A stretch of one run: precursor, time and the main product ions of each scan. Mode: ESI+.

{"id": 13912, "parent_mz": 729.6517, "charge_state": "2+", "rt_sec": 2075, "peaks": {"105.0698": 429, "117.0697": 263, "122.0962": 92, "131.0856": 358, "143.0858": 76, "145.1012": 163, "159.1164": 79, "355.2966": 175, "356.3001": 77, "383.3307": 71, "384.3256": 999, "385.3275": 326, "386.3398": 212, "401.3517": 407, "402.3556": 117, "412.3560": 615, "429.3818": 210, "693.6227": 106}}

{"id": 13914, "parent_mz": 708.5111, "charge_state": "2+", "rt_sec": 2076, "peaks": {"66.6256": 67, "72.5375": 74, "73.4505": 66, "95.1451": 85, "134.7383": 77, "154.2499": 70, "342.6517": 86, "383.1435": 131, "394.1029": 80, "421.3475": 83, "434.3880": 95, "439.2018": 232, "461.2834": 83, "495.2654": 999, "551.3323": 541, "607.3912": 372, "701.7355": 94, "713.4002": 95}}

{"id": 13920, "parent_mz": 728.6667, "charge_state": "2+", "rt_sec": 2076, "peaks": {"91.9979": 51, "105.0696": 295, "117.0698": 127, "122.0971": 47, "131.0854": 147, "145.1011": 59, "159.1163": 42, "350.1659": 41, "355.3000": 126, "382.3855": 55, "384.3260": 999, "386.3420": 209, "401.3518": 450, "403.3698": 47, "440.3336": 47, "647.6350": 79, "654.8266": 50, "665.5924": 69}}

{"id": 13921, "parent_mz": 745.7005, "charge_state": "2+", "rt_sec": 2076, "peaks": {"60.0557": 55, "60.0809": 80, "105.0697": 496, "106.0729": 79, "117.0695": 115, "131.0854": 153, "157.3018": 52, "355.2993": 127, "384.3249": 999, "385.3286": 353, "386.3404": 437, "387.3426": 371, "401.3532": 663, "402.3542": 180, "403.3665": 82, "558.2748": 60, "664.5815": 75, "665.5953": 109}}

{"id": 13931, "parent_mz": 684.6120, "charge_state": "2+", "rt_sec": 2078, "peaks": {"91.9983": 180, "100.1121": 587, "101.1153": 258, "105.0699": 482, "117.0695": 202, "131.0853": 242, "145.1004": 152, "355.2988": 134, "365.3607": 137, "381.3824": 135, "382.3859": 495, "383.3906": 600, "384.3268": 769, "384.3931": 272, "385.3285": 999, "401.3510": 337, "402.3564": 435, "648.6366": 714}}

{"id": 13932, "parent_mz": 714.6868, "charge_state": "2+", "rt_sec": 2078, "peaks": {"63.4940": 26, "91.9914": 27, "95.0855": 33, "97.3788": 28, "105.0698": 505, "112.0152": 27, "117.0694": 39, "122.0962": 50, "131.0857": 30, "135.7525": 25, "324.7164": 29, "384.3240": 110, "385.3300": 54, "386.3414": 999, "401.3517": 32, "403.3690": 163, "414.3722": 89, "415.3757": 94}}

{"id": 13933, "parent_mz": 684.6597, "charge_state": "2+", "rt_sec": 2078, "peaks": {"100.1120": 449, "101.1152": 231, "105.0697": 376, "117.0697": 224, "131.0852": 275, "355.3004": 126, "365.3599": 131, "366.3622": 125, "381.3832": 171, "382.3856": 554, "383.3900": 484, "384.3256": 723, "384.3922": 210, "385.3285": 999, "386.3411": 211, "401.3522": 183, "402.3555": 321, "648.6400": 675}}

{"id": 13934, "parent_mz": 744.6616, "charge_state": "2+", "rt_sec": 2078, "peaks": {"59.0604": 81, "60.0808": 141, "105.0698": 607, "117.0696": 129, "122.0965": 92, "131.0857": 153, "355.2998": 80, "382.3087": 79, "384.3256": 931, "386.3411": 999, "399.3371": 96, "400.3583": 99, "401.3525": 417, "403.3669": 280, "663.5861": 65, "667.6107": 66, "670.1734": 57, "681.5882": 57}}

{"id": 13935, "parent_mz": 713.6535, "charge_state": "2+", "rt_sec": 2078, "peaks": {"54.4630": 78, "77.2896": 78, "87.9950": 75, "103.6006": 79, "105.0697": 812, "123.8660": 90, "131.0854": 216, "174.9547": 82, "179.4818": 92, "215.3127": 101, "271.4698": 88, "345.7271": 85, "355.3004": 130, "384.3253": 696, "386.3405": 226, "401.3523": 235, "414.3717": 999, "710.7974": 106}}

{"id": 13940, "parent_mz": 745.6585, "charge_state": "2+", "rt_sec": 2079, "peaks": {"60.0808": 110, "105.0698": 472, "117.0698": 178, "122.0961": 108, "131.0854": 119, "355.2991": 116, "384.3253": 999, "385.3284": 434, "386.3399": 346, "387.3441": 448, "400.3228": 70, "401.3525": 473, "402.3536": 201, "403.3684": 91, "404.3688": 82, "468.3237": 70, "515.9856": 80, "665.5944": 153}}

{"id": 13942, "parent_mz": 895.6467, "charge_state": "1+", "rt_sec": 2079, "peaks": {"116.9677": 372, "161.1243": 35, "195.0360": 999, "772.9682": 44}}

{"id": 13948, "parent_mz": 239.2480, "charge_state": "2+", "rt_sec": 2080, "peaks": {"52.6643": 7, "54.1044": 9, "61.2811": 9, "89.0596": 52, "95.1692": 9, "116.9679": 33, "117.9708": 11, "130.1585": 11, "133.0862": 15, "157.1700": 94, "193.1313": 10, "197.0416": 14, "239.2477": 999}}

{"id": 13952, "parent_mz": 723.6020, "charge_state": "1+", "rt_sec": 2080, "peaks": {"59.0494": 20, "235.1048": 12, "353.2878": 13, "723.5999": 999}}

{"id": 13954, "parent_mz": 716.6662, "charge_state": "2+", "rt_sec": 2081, "peaks": {"91.9912": 62, "105.0699": 627, "117.0696": 128, "122.0963": 133, "131.0855": 154, "145.1011": 51, "159.1167": 46, "355.3004": 85, "358.3093": 176, "384.3255": 661, "386.3411": 999, "387.3430": 129, "401.3531": 257, "403.3675": 174, "421.3717": 50, "430.4507": 58, "667.0182": 59, "667.6154": 75}}

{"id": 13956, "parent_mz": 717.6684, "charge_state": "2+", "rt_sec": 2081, "peaks": {"105.0698": 916, "117.0695": 185, "122.0962": 178, "131.0856": 176, "145.1011": 107, "355.2961": 130, "372.3264": 282, "382.3093": 157, "384.3256": 999, "385.3290": 168, "386.3392": 233, "387.3435": 318, "399.3356": 204, "400.3204": 102, "401.3521": 408, "402.3527": 112, "417.3495": 286, "663.5834": 132}}

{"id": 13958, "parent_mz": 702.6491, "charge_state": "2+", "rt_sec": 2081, "peaks": {"105.0698": 365, "106.0730": 57, "117.0699": 206, "122.0961": 71, "131.0855": 194, "132.0890": 64, "145.1011": 84, "201.1639": 50, "355.2993": 100, "356.3029": 124, "358.3102": 203, "368.3032": 61, "375.3366": 55, "384.3257": 828, "385.3290": 999, "401.3523": 357, "402.3555": 481, "666.5991": 139}}

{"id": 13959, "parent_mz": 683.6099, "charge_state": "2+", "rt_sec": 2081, "peaks": {"100.1120": 609, "101.1153": 164, "105.0697": 233, "117.0699": 108, "117.1386": 99, "131.0853": 159, "145.1008": 75, "355.3001": 110, "364.3556": 89, "365.3596": 196, "366.3635": 129, "381.3835": 453, "382.3866": 984, "383.3898": 661, "384.3253": 797, "401.3524": 209, "645.6251": 50, "647.6348": 999}}

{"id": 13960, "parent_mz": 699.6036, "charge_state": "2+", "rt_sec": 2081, "peaks": {"105.0697": 836, "117.0699": 275, "122.0963": 271, "131.0854": 358, "145.1013": 134, "242.5201": 121, "288.0528": 116, "317.1367": 124, "382.3105": 418, "384.3256": 999, "399.3372": 191, "400.3170": 142, "401.3518": 414, "417.3455": 195, "429.9651": 123, "575.9788": 128, "653.2557": 126, "663.5739": 162}}

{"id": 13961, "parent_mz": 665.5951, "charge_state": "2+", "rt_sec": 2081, "peaks": {"55.0544": 28, "83.0855": 54, "100.1120": 954, "105.0700": 20, "117.1385": 193, "364.3571": 228, "366.3722": 252, "381.3835": 959, "383.3989": 999, "384.3257": 50, "629.6286": 21, "647.6440": 711}}

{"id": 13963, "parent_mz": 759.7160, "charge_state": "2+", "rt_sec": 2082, "peaks": {"59.0605": 999, "72.4976": 69, "74.0964": 731, "86.7504": 69, "98.0377": 69, "105.0697": 304, "117.0701": 88, "121.0502": 78, "131.0855": 112, "190.8380": 83, "203.5099": 75, "384.3221": 217, "385.3281": 187, "401.3551": 93, "414.3711": 307, "415.3748": 291, "450.7578": 91, "571.5880": 84}}

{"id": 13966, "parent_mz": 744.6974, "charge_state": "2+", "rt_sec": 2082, "peaks": {"59.0605": 88, "60.0558": 61, "60.0809": 154, "91.9986": 84, "105.0698": 638, "117.0697": 118, "122.0966": 95, "131.0854": 186, "145.1011": 70, "355.2988": 150, "382.3097": 79, "384.3257": 999, "386.3412": 979, "399.3355": 97, "400.3599": 62, "401.3518": 443, "403.3690": 280, "667.6080": 97}}

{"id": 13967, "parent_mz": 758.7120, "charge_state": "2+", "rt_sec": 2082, "peaks": {"58.0654": 52, "74.0964": 999, "91.9913": 75, "105.0696": 363, "131.0850": 103, "236.7568": 56, "246.5582": 51, "355.3000": 107, "355.7863": 55, "384.3253": 511, "386.3408": 163, "401.3514": 215, "412.3586": 67, "414.3725": 724, "431.3982": 177, "459.1398": 56, "567.9983": 66, "732.9717": 52}}

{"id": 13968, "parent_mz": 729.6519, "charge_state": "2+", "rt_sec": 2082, "peaks": {"105.0698": 649, "117.0698": 270, "131.0856": 311, "145.1009": 189, "171.7641": 61, "187.1468": 64, "201.1640": 94, "343.1640": 65, "355.2982": 170, "383.3294": 73, "384.3254": 999, "385.3306": 430, "386.3387": 237, "387.3444": 66, "401.3547": 459, "402.3543": 144, "412.3577": 645, "429.3864": 253}}

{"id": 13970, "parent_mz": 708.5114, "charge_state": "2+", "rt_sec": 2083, "peaks": {"60.1006": 99, "75.9101": 98, "77.4659": 105, "96.9214": 109, "100.1125": 112, "125.8644": 103, "126.3316": 98, "189.2679": 126, "215.1689": 108, "384.4648": 114, "393.6550": 122, "439.2010": 385, "482.9991": 118, "495.2664": 999, "551.3250": 531, "607.3889": 310, "663.4509": 165, "690.0394": 159}}

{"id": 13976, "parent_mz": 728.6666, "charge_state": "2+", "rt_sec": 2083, "peaks": {"103.2585": 37, "105.0696": 190, "117.0698": 131, "131.0856": 152, "145.1012": 65, "159.1169": 41, "306.6956": 38, "355.2993": 120, "367.2993": 49, "382.3859": 57, "384.3252": 999, "386.3409": 148, "401.3520": 365, "446.4426": 43, "483.9318": 42, "598.1158": 45, "665.5952": 65, "668.7173": 52}}

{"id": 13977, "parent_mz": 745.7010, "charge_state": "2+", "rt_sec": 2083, "peaks": {"60.0809": 81, "96.2935": 73, "105.0696": 543, "106.0729": 109, "117.0697": 98, "122.0965": 107, "131.0852": 183, "145.1007": 105, "355.2988": 158, "384.3259": 999, "385.3274": 390, "386.3403": 219, "387.3435": 411, "401.3538": 526, "402.3547": 198, "403.3651": 110, "614.7984": 72, "665.5963": 130}}

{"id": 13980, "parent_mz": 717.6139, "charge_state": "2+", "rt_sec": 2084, "peaks": {"105.0697": 999, "117.0698": 182, "122.0960": 229, "131.0853": 237, "145.1010": 101, "355.2961": 130, "372.3241": 342, "382.3093": 225, "384.3256": 873, "385.3275": 201, "386.3400": 258, "387.3466": 348, "399.3375": 249, "400.3206": 107, "401.3501": 361, "402.3563": 120, "404.3701": 98, "417.3468": 348}}

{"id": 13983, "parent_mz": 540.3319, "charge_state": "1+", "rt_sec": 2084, "peaks": {"91.9918": 999, "101.0598": 466, "253.0878": 535, "372.0101": 537, "484.3540": 756, "517.5610": 788}}

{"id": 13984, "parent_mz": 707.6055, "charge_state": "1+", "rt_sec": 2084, "peaks": {"51.4865": 38, "54.7292": 34, "68.0659": 39, "68.5704": 37, "82.5017": 39, "85.7199": 41, "100.7313": 37, "109.8262": 38, "226.5949": 46, "256.3100": 43, "294.6028": 46, "707.6039": 999}}

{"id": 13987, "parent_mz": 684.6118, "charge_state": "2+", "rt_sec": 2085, "peaks": {"100.1120": 667, "101.1154": 217, "105.0697": 567, "117.0699": 273, "117.1381": 154, "131.0857": 314, "353.2845": 107, "356.3013": 187, "381.3887": 131, "382.3856": 481, "383.3899": 502, "384.3256": 865, "384.3922": 244, "385.3284": 999, "401.3495": 201, "402.3538": 386, "648.6392": 844, "656.9910": 112}}

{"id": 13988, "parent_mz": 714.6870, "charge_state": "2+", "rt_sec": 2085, "peaks": {"60.4147": 30, "103.1608": 24, "105.0697": 526, "105.2991": 28, "122.0962": 75, "131.0853": 39, "170.2924": 27, "185.7035": 31, "204.7663": 31, "233.0538": 28, "298.9576": 32, "384.3240": 84, "385.3306": 66, "386.3411": 999, "387.3451": 35, "403.3671": 110, "414.3694": 71, "415.3775": 88}}

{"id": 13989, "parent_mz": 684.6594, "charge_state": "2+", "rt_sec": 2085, "peaks": {"100.1119": 427, "101.1155": 216, "105.0697": 450, "117.0698": 184, "122.0961": 120, "131.0856": 236, "355.3014": 170, "366.3641": 102, "381.3847": 100, "382.3857": 433, "383.3895": 635, "384.3257": 744, "384.3914": 231, "385.3294": 999, "386.3414": 147, "401.3522": 238, "402.3552": 264, "648.6406": 720}}

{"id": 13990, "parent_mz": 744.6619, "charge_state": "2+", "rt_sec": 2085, "peaks": {"59.0604": 78, "60.0557": 94, "60.0809": 140, "105.0698": 528, "117.0699": 91, "122.0965": 81, "131.0854": 161, "145.1011": 68, "355.2964": 113, "382.3092": 125, "384.3252": 872, "386.3416": 999, "399.3354": 106, "401.3523": 470, "403.3664": 252, "417.3434": 80, "663.5800": 76, "681.5902": 68}}

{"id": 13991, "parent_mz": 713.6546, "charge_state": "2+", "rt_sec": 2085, "peaks": {"77.5182": 77, "86.0926": 79, "97.7267": 83, "103.1549": 91, "105.0697": 702, "125.1059": 86, "131.0860": 78, "174.2772": 85, "197.8462": 89, "287.4371": 98, "339.6035": 83, "371.8075": 91, "384.3263": 495, "386.3402": 149, "401.3499": 256, "414.3730": 999, "415.3370": 108, "431.3975": 271}}

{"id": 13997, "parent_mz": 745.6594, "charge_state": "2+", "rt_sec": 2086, "peaks": {"59.0494": 93, "60.0809": 159, "91.9912": 111, "105.0696": 488, "117.0698": 83, "131.0853": 156, "272.6122": 81, "355.2997": 194, "356.3027": 116, "384.3252": 999, "385.3288": 433, "386.3405": 343, "387.3459": 449, "401.3532": 562, "402.3549": 163, "403.3642": 122, "525.0979": 82, "665.5947": 199}}

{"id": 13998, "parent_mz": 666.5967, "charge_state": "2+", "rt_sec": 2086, "peaks": {"83.0856": 53, "100.1119": 999, "101.1153": 152, "105.0697": 39, "117.1386": 228, "288.8205": 29, "364.3566": 146, "365.3596": 147, "366.3729": 152, "367.3762": 170, "381.3836": 547, "382.3865": 656, "383.3994": 503, "384.4019": 651, "385.3281": 27, "407.9514": 26, "608.7513": 29, "648.6470": 688}}

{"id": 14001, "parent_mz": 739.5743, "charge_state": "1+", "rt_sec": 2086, "peaks": {"59.0604": 144, "215.0217": 50, "262.9812": 59, "356.1462": 62, "451.2047": 64, "739.5757": 999}}

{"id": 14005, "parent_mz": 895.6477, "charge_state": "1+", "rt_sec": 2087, "peaks": {"116.9678": 424, "161.1206": 46, "195.0360": 999, "401.3483": 63, "441.2348": 48}}

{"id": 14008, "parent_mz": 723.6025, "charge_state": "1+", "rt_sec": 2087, "peaks": {"59.0494": 17, "60.0909": 9, "150.9030": 13, "681.5575": 17, "723.5996": 999}}

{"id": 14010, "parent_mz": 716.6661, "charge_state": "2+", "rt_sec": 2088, "peaks": {"59.0494": 55, "91.9915": 90, "101.0598": 63, "105.0698": 499, "117.0698": 111, "122.0962": 110, "131.0856": 152, "145.1009": 67, "355.2988": 116, "358.3089": 139, "384.3260": 775, "386.3412": 999, "387.3422": 149, "388.3480": 62, "401.3546": 266, "403.3676": 222, "483.4873": 62, "667.6165": 57}}

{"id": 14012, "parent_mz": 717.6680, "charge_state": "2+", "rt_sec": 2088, "peaks": {"105.0698": 999, "117.0696": 180, "120.0804": 69, "122.0962": 227, "131.0854": 300, "157.5417": 74, "355.3013": 113, "372.3242": 254, "382.3090": 200, "384.3250": 911, "385.3279": 202, "386.3404": 240, "387.3447": 264, "399.3361": 198, "400.3221": 176, "401.3522": 402, "417.3466": 262, "663.5764": 106}}

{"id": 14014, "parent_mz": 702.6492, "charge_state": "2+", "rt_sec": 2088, "peaks": {"105.0698": 370, "106.0733": 60, "117.0697": 181, "122.0963": 55, "131.0854": 220, "132.0888": 68, "145.1010": 95, "201.1634": 46, "355.2993": 123, "356.3033": 122, "358.3088": 197, "367.2975": 59, "375.3351": 53, "384.3254": 793, "385.3289": 999, "401.3516": 382, "402.3553": 424, "666.6021": 122}}

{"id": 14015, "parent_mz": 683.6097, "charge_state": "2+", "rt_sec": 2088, "peaks": {"83.0854": 55, "100.1119": 679, "101.1152": 202, "105.0697": 264, "117.0696": 141, "117.1385": 117, "131.0851": 137, "145.1008": 89, "355.2981": 79, "364.3567": 122, "365.3601": 258, "366.3624": 119, "381.3833": 423, "382.3862": 999, "383.3895": 648, "384.3252": 758, "401.3526": 220, "647.6342": 927}}

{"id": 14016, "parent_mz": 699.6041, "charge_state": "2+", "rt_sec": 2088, "peaks": {"95.0854": 137, "105.0695": 750, "114.4887": 130, "117.0693": 173, "122.0963": 208, "131.0853": 282, "135.1161": 121, "145.1006": 140, "215.2471": 121, "355.3004": 199, "382.3104": 360, "384.3259": 999, "399.3343": 377, "401.3501": 383, "417.3445": 254, "615.8501": 124, "663.5868": 233, "695.6729": 117}}

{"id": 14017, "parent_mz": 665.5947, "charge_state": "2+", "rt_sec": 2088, "peaks": {"55.0545": 21, "83.0855": 37, "95.0855": 20, "100.1120": 999, "105.0698": 30, "117.1386": 180, "364.3569": 234, "366.3723": 249, "381.3833": 931, "383.3990": 928, "384.3248": 38, "647.6439": 623}}

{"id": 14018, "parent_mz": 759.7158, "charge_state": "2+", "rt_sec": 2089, "peaks": {"59.0605": 999, "74.0964": 810, "103.1405": 92, "105.0698": 243, "121.0916": 99, "126.8228": 91, "131.0854": 95, "193.9941": 90, "271.6133": 93, "356.3117": 105, "384.3262": 230, "385.3275": 218, "401.3524": 201, "402.3567": 143, "414.3691": 278, "415.3744": 310, "452.9983": 99, "736.1118": 119}}

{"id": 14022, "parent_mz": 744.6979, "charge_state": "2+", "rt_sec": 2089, "peaks": {"60.0558": 107, "60.0809": 130, "105.0697": 443, "117.0699": 100, "122.0963": 105, "131.0855": 116, "145.1012": 88, "355.2989": 138, "382.3098": 89, "384.3259": 974, "386.3410": 999, "399.3368": 118, "400.3571": 113, "401.3513": 412, "403.3674": 282, "417.3458": 97, "663.5768": 137, "667.6131": 98}}

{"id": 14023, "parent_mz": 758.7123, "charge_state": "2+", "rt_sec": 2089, "peaks": {"73.5940": 54, "74.0963": 999, "76.4945": 54, "84.6187": 61, "88.9306": 55, "99.3994": 57, "105.0697": 442, "117.0698": 84, "121.1362": 66, "122.0961": 71, "131.0855": 139, "143.0864": 72, "384.3254": 753, "386.3418": 158, "401.3507": 318, "414.3728": 865, "431.3976": 209, "665.6061": 66}}

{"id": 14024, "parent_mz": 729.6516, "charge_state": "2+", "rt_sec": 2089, "peaks": {"105.0697": 620, "117.0700": 271, "122.0964": 94, "131.0853": 248, "145.1012": 135, "355.2979": 159, "383.3302": 129, "384.3255": 999, "385.3291": 350, "386.3413": 248, "387.3462": 108, "401.3515": 345, "402.3529": 281, "403.3683": 103, "412.3568": 660, "429.3823": 283, "666.5936": 121, "693.6218": 116}}

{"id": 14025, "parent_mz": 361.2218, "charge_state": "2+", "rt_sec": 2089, "peaks": {"57.0700": 39, "68.9974": 20, "129.0181": 999, "139.0024": 34, "157.0129": 59, "185.0806": 371}}

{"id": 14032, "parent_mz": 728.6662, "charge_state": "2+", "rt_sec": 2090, "peaks": {"105.0700": 241, "117.0694": 116, "131.0853": 105, "145.1014": 64, "161.6090": 44, "220.4150": 40, "226.1911": 42, "272.4008": 41, "355.2985": 124, "382.3856": 53, "384.3253": 999, "386.3400": 132, "394.6455": 51, "401.3525": 451, "440.4668": 50, "547.2033": 44, "647.6272": 74, "665.6011": 64}}

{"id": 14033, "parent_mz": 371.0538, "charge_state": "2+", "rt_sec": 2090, "peaks": {"57.0699": 46, "71.0856": 31, "91.0576": 42, "101.0594": 89, "111.0440": 132, "116.9678": 413, "118.9842": 48, "129.0542": 179, "130.9848": 30, "147.0649": 85, "187.2057": 32, "195.0358": 999, "268.9494": 75, "285.0114": 38, "289.2488": 34, "310.9965": 78, "325.3292": 71, "329.1572": 37}}

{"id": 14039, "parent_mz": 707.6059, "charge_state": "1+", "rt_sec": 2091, "peaks": {"54.2786": 35, "77.4800": 40, "105.4939": 42, "115.3249": 48, "167.3721": 48, "197.0387": 45, "253.6076": 49, "276.4735": 54, "707.6058": 999}}

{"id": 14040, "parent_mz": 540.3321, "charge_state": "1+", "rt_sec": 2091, "peaks": {"101.0596": 818, "133.0651": 739, "160.9794": 879, "164.1113": 808, "173.8126": 840, "207.2097": 901, "308.3844": 843, "317.3618": 839, "324.8264": 999}}

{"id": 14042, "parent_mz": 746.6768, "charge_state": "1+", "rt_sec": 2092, "peaks": {"83.9735": 619, "103.1170": 999, "122.9778": 616, "126.9218": 666, "135.1102": 584, "271.8733": 722}}

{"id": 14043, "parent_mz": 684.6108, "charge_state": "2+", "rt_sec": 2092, "peaks": {"52.3683": 502, "58.1823": 634, "63.8887": 593, "78.3249": 517, "113.6407": 714, "154.2098": 612, "215.3880": 639, "232.0664": 647, "293.3703": 707, "483.0555": 845, "519.2957": 672, "537.6187": 694, "697.6703": 999}}

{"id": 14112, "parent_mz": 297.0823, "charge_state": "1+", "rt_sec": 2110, "peaks": {"94.0803": 325, "279.2318": 396, "281.0500": 494, "283.0309": 999}}

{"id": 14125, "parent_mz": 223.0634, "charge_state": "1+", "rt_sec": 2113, "peaks": {"91.1538": 221, "100.9629": 238, "103.3537": 216, "108.2398": 203, "179.4786": 225, "194.0666": 249, "223.0627": 999}}

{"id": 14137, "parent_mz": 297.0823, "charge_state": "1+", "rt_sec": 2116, "peaks": {"73.0466": 148, "91.0574": 194, "113.0951": 105, "174.1196": 105, "213.1362": 110, "217.2337": 129, "225.0432": 134, "266.9964": 177, "281.0497": 366, "283.0298": 999}}

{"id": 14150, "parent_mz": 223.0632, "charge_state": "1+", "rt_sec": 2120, "peaks": {"60.5749": 63, "63.8090": 69, "121.8017": 78, "166.4067": 92, "175.0015": 95, "223.0627": 999}}

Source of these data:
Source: Homo sapiens
MS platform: Thermo Q Exactive Orbitrap
Sample: material: lung cancer cells; treatment: 13C3 serine tracer; method: reversed phase C30, positive mode; time: 24 hours; genotype: wild type; strain: A549
Study: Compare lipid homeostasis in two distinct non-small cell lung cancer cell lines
